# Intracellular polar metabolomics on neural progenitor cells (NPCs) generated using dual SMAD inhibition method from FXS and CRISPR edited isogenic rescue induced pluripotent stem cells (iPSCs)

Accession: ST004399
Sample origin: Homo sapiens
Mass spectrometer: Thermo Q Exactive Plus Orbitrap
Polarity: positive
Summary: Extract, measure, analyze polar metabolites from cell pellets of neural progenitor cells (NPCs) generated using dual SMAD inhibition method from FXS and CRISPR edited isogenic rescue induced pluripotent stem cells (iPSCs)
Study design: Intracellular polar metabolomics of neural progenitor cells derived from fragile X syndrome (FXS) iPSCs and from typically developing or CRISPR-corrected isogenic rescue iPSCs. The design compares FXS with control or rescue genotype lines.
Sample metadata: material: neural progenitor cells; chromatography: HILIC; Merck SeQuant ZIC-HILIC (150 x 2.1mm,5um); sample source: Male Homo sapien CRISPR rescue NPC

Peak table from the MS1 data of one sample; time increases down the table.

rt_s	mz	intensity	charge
239	236.103	5.3e4	-
239	220.108	5.3e4	-
239	195.076	4.8e4	-
239	184.181	4.5e4	-
240	167.101	7.5e4	-
240	139.075	6.2e4	-
240	120.081	5.4e4	-
240	717.366	5.4e4	-
240	103.123	5.2e4	-
241	85.029	1.4e5	-
241	118.082	1.0e5	-
241	231.084	9.2e4	-
241	233.151	6.7e4	-
241	108.081	6.5e4	-
241	179.092	5.6e4	-
241	91.095	4.8e4	-
241	168.102	4.6e4	-
243	128.107	8.8e4	-
243	85.040	6.0e4	-
243	349.183	5.8e4	-
244	156.102	1.6e5	-
244	170.065	1.2e5	-
244	182.084	1.0e5	-
244	284.331	6.9e4	-
244	100.051	4.7e4	-
244	140.034	4.2e4	-
246	608.384	7.0e4	-
246	335.130	6.1e4	-
246	135.092	5.6e4	-
246	421.172	4.9e4	-
246	158.040	4.5e4	-
247	156.077	6.1e4	-
247	75.056	6.0e4	-
247	139.098	4.4e4	-
249	206.129	5.4e4	-
249	228.123	5.4e4	-
249	386.238	4.8e4	-
250	175.097	8.4e4	-
250	245.113	8.2e4	-
250	130.050	5.7e4	-
